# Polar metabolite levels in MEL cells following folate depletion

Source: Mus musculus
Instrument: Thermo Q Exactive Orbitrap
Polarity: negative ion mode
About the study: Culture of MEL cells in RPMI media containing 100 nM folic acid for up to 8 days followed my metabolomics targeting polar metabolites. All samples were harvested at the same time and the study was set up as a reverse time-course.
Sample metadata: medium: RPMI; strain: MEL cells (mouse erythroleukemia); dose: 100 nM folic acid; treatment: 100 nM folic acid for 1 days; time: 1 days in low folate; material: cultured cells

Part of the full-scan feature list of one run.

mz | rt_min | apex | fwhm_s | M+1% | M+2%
175.025 | 17.35 | 1.2e6 | 79 | - | -
94.981 | 17.40 | 2.9e6 | 18 | - | -
128.036 | 17.66 | 5.5e5 | 14 | - | -
94.981 | 17.73 | 2.7e6 | 11 | - | -
89.025 | 17.78 | 6.3e5 | 17 | - | -
94.981 | 17.86 | 3.0e6 | 11 | - | -
84.009 | 17.86 | 6.1e5 | 36 | - | -
89.025 | 18.06 | 7.0e5 | 8 | - | -
94.993 | 18.08 | 7.5e5 | 30 | - | -
94.981 | 18.11 | 3.0e6 | 20 | - | -
89.025 | 18.23 | 6.3e5 | 14 | - | -
128.036 | 18.23 | 5.9e5 | 57 | - | -
94.993 | 18.26 | 7.3e5 | 17 | - | -
94.993 | 18.49 | 7.6e5 | 39 | - | -
100.986 | 18.59 | 3.4e6 | 8 | - | -
89.025 | 18.66 | 6.8e5 | 35 | - | -
140.978 | 18.74 | 4.3e6 | 6 | - | -
100.986 | 18.76 | 2.2e7 | 10 | - | -
94.981 | 18.76 | 3.1e6 | 22 | - | -
94.981 | 18.86 | 3.4e6 | 30 | - | -
140.978 | 18.95 | 1.1e7 | 13 | - | -
204.971 | 19.00 | 2.7e6 | 37 | - | -
230.936 | 19.00 | 1.6e6 | 36 | - | -
206.950 | 19.02 | 1.5e7 | 40 | - | -
335.900 | 19.02 | 2.7e6 | 31 | - | -
272.922 | 19.02 | 2.0e6 | 38 | - | -
145.984 | 19.02 | 1.8e6 | 40 | - | -
686.282 | 19.02 | 1.4e6 | 24 | - | -
442.866 | 19.02 | 9.0e5 | 31 | - | -
188.931 | 19.02 | 8.9e5 | 17 | - | -
931.029 | 19.02 | 6.0e5 | 14 | - | -
162.960 | 19.04 | 3.1e7 | 40 | - | -
632.796 | 19.04 | 1.0e7 | 24 | 10 | -
312.915 | 19.04 | 6.3e6 | 34 | - | -
295.907 | 19.04 | 2.7e6 | 33 | - | -
277.925 | 19.04 | 2.3e6 | 28 | - | -
950.694 | 19.04 | 2.0e6 | 23 | 17 | -
402.873 | 19.04 | 1.6e6 | 31 | - | -
683.779 | 19.04 | 8.3e5 | 14 | - | -
825.065 | 19.04 | 7.4e5 | 20 | 89 | -
334.876 | 19.04 | 5.6e5 | 33 | - | -
188.940 | 19.07 | 1.1e8 | 38 | - | -
228.932 | 19.07 | 1.1e8 | 36 | - | -
122.968 | 19.07 | 9.0e7 | 41 | 1 | 1
100.986 | 19.07 | 5.4e7 | 33 | - | -
347.887 | 19.07 | 4.3e7 | 28 | 5 | -
140.978 | 19.07 | 1.3e7 | 21 | 2 | -
348.388 | 19.07 | 3.8e6 | 30 | 59 | -
908.711 | 19.07 | 2.3e6 | 21 | 10 | -
652.793 | 19.07 | 2.0e6 | 26 | 31 | 92
873.385 | 19.07 | 1.9e6 | 17 | - | -
895.374 | 19.07 | 1.7e6 | 21 | - | -
633.298 | 19.07 | 1.4e6 | 26 | 69 | -
343.898 | 19.07 | 1.3e6 | 24 | - | -
758.760 | 19.07 | 1.2e6 | 26 | - | -
237.933 | 19.07 | 1.1e6 | 30 | - | -
966.018 | 19.07 | 9.2e5 | 21 | - | -
838.398 | 19.07 | 7.6e5 | 17 | - | -
246.943 | 19.07 | 7.2e5 | 31 | - | -
719.100 | 19.07 | 7.0e5 | 16 | 72 | -
732.765 | 19.07 | 6.9e5 | 16 | - | -
979.348 | 19.07 | 6.7e5 | 20 | - | -
84.009 | 19.07 | 6.0e5 | 75 | - | -
334.897 | 19.09 | 7.1e7 | 33 | - | -
440.862 | 19.09 | 3.3e7 | 30 | 5 | -
612.800 | 19.09 | 2.9e7 | 27 | 8 | -
506.833 | 19.09 | 2.2e7 | 30 | 7 | 4
268.925 | 19.09 | 2.1e7 | 34 | - | -
166.958 | 19.09 | 2.1e7 | 41 | - | -
824.731 | 19.09 | 2.0e7 | 24 | 12 | 4
546.826 | 19.09 | 1.1e7 | 30 | 7 | 4
144.976 | 19.09 | 1.1e7 | 44 | - | -
930.695 | 19.09 | 1.0e7 | 24 | 12 | -
685.780 | 19.09 | 9.6e6 | 24 | 11 | -
738.762 | 19.09 | 8.5e6 | 21 | 11 | -
184.968 | 19.09 | 7.8e6 | 44 | 3 | -
771.749 | 19.09 | 6.5e6 | 24 | 14 | -
844.729 | 19.09 | 4.4e6 | 24 | 13 | -
897.710 | 19.09 | 3.3e6 | 21 | 15 | -
789.410 | 19.09 | 2.7e6 | 20 | 10 | -
613.302 | 19.09 | 2.0e6 | 24 | 117 | -
416.901 | 19.09 | 1.4e6 | 31 | - | -
825.232 | 19.09 | 1.2e6 | 23 | - | -
845.231 | 19.09 | 1.0e6 | 23 | 57 | -
864.725 | 19.09 | 1.0e6 | 26 | - | -
754.423 | 19.09 | 9.5e5 | 17 | - | -
931.197 | 19.09 | 8.4e5 | 18 | 144 | -
767.754 | 19.09 | 8.4e5 | 20 | - | -
878.216 | 19.09 | 7.9e5 | 21 | - | -
909.039 | 19.09 | 7.1e5 | 16 | - | -
790.079 | 19.09 | 6.4e5 | 9 | - | -
707.774 | 19.09 | 6.3e5 | 16 | - | -
661.452 | 19.09 | 6.2e5 | 18 | - | -
984.180 | 19.09 | 6.1e5 | 17 | - | -
951.195 | 19.09 | 6.1e5 | 14 | - | -
400.869 | 19.12 | 9.5e7 | 30 | 5 | -
294.904 | 19.12 | 7.2e7 | 33 | - | -
367.883 | 19.12 | 4.2e7 | 28 | - | -
718.766 | 19.12 | 1.4e7 | 24 | 11 | 2
665.782 | 19.12 | 1.0e7 | 24 | 12 | -
579.813 | 19.12 | 1.0e7 | 26 | - | -
559.817 | 19.12 | 9.9e6 | 24 | 7 | -
791.745 | 19.12 | 5.9e6 | 23 | 13 | -
314.901 | 19.12 | 4.5e6 | 30 | 6 | -
401.371 | 19.12 | 3.9e6 | 27 | 6 | -
368.385 | 19.12 | 3.6e6 | 28 | - | -
877.714 | 19.12 | 3.3e6 | 23 | - | -
526.829 | 19.12 | 3.0e6 | 26 | 11 | -
683.445 | 19.12 | 2.8e6 | 20 | - | -
754.089 | 19.12 | 2.8e6 | 21 | - | -
484.852 | 19.12 | 2.8e6 | 31 | 10 | -
270.943 | 19.12 | 2.2e6 | 37 | - | -
860.054 | 19.12 | 2.1e6 | 20 | - | -
838.063 | 19.12 | 1.9e6 | 21 | - | -
666.284 | 19.12 | 1.9e6 | 23 | 66 | -
376.908 | 19.12 | 1.8e6 | 33 | - | -
580.314 | 19.12 | 1.5e6 | 20 | - | -
164.978 | 19.12 | 1.4e6 | 36 | - | -
792.247 | 19.12 | 1.3e6 | 20 | 56 | -
772.251 | 19.12 | 1.3e6 | 20 | 67 | -
648.121 | 19.12 | 1.1e6 | 17 | - | -
482.872 | 19.12 | 9.9e5 | 28 | - | -
408.885 | 19.12 | 8.9e5 | 21 | - | -
944.029 | 19.12 | 8.4e5 | 21 | - | -
80.012 | 19.12 | 8.1e5 | 43 | - | -
100.002 | 19.12 | 7.6e5 | 27 | - | -
898.211 | 19.12 | 7.3e5 | 24 | 66 | -
803.075 | 19.12 | 6.8e5 | 21 | - | -
389.879 | 19.12 | 6.4e5 | 26 | - | -
453.851 | 19.14 | 3.0e6 | 26 | 9 | -
732.096 | 19.14 | 2.5e6 | 21 | - | -
802.741 | 19.14 | 2.5e6 | 21 | 11 | -
767.419 | 19.14 | 2.5e6 | 20 | - | -
719.267 | 19.14 | 2.0e6 | 18 | 76 | -
696.775 | 19.14 | 1.6e6 | 20 | - | -
560.318 | 19.14 | 1.5e6 | 23 | 44 | -
739.263 | 19.14 | 1.5e6 | 24 | 63 | -
295.406 | 19.14 | 1.4e6 | 28 | - | -
82.975 | 19.14 | 7.7e5 | 13 | - | -
101.989 | 19.14 | 6.9e5 | 41 | - | -
165.974 | 19.14 | 6.6e5 | 18 | - | -
91.640 | 19.14 | 6.3e5 | 24 | - | -
895.708 | 19.14 | 6.2e5 | 13 | - | -
188.947 | 19.14 | 5.7e5 | 23 | - | -
228.942 | 19.14 | 5.5e5 | 23 | - | -
189.943 | 19.16 | 2.7e6 | 37 | - | -
171.961 | 19.16 | 2.6e6 | 34 | - | -
983.679 | 19.16 | 1.7e6 | 21 | - | -
190.944 | 19.16 | 1.5e6 | 38 | - | -
970.689 | 19.16 | 1.2e6 | 24 | - | -
296.909 | 19.16 | 1.0e6 | 36 | - | -
614.804 | 19.16 | 8.5e5 | 28 | - | -
732.430 | 19.16 | 8.0e5 | 17 | - | -
860.388 | 19.16 | 6.4e5 | 16 | - | -
480.854 | 19.16 | 6.0e5 | 33 | - | -
368.885 | 19.19 | 2.1e6 | 30 | - | -
310.936 | 19.19 | 1.7e6 | 34 | - | -
580.815 | 19.19 | 1.0e6 | 21 | - | -
182.989 | 19.19 | 6.9e5 | 41 | - | -
335.399 | 19.19 | 6.8e5 | 28 | - | -
188.932 | 19.21 | 7.2e5 | 36 | - | -
229.936 | 19.23 | 2.6e6 | 36 | - | -
336.902 | 19.23 | 1.4e6 | 33 | - | -
789.744 | 19.23 | 7.9e5 | 20 | - | -
122.972 | 19.23 | 6.5e5 | 38 | - | -
96.988 | 19.26 | 1.4e6 | 40 | - | -
388.889 | 19.26 | 5.9e5 | 28 | - | -
100.986 | 19.35 | 4.4e7 | 11 | - | -
94.981 | 19.47 | 3.2e6 | 13 | - | -
408.856 | 19.50 | 1.2e6 | 12 | 11 | -
375.870 | 19.50 | 1.0e6 | 10 | 10 | -
522.807 | 19.50 | 9.1e5 | 12 | 6 | 8
100.986 | 19.52 | 3.1e7 | 12 | - | -
355.874 | 19.52 | 1.3e6 | 10 | 8 | -
628.774 | 19.52 | 6.3e5 | 10 | - | -
456.836 | 19.54 | 1.3e6 | 10 | 5 | 7
350.871 | 19.57 | 3.2e6 | 10 | 4 | 7
416.843 | 19.57 | 2.9e6 | 12 | 6 | 6
244.906 | 19.59 | 7.5e6 | 12 | 2 | 8
310.878 | 19.59 | 4.3e6 | 12 | 5 | 8
204.914 | 19.62 | 1.3e7 | 15 | 2 | 7
94.981 | 19.62 | 3.0e6 | 53 | - | -
366.845 | 19.62 | 1.6e6 | 10 | 5 | 12
432.817 | 19.62 | 1.2e6 | 9 | 9 | 15
94.993 | 19.62 | 5.5e5 | 10 | - | -
72.970 | 19.64 | 2.9e6 | 7 | - | -
326.853 | 19.64 | 2.8e6 | 12 | 4 | 13
448.791 | 19.66 | 8.7e5 | 9 | 6 | 22
138.942 | 19.69 | 1.2e7 | 23 | 1 | 8
260.880 | 19.69 | 4.9e6 | 13 | 2 | 14
382.819 | 19.69 | 1.3e6 | 10 | 4 | 21
72.970 | 19.71 | 5.1e6 | 4 | - | -
182.932 | 19.71 | 4.2e6 | 22 | - | -
342.827 | 19.71 | 2.7e6 | 13 | 5 | 20
156.952 | 19.71 | 1.1e6 | 22 | - | -
200.942 | 19.71 | 1.1e6 | 20 | - | -
464.765 | 19.71 | 8.4e5 | 9 | 6 | 32
220.888 | 19.74 | 1.4e7 | 23 | 3 | 14
398.793 | 19.74 | 1.1e6 | 17 | 5 | 30
118.958 | 19.76 | 2.3e6 | 10 | - | -
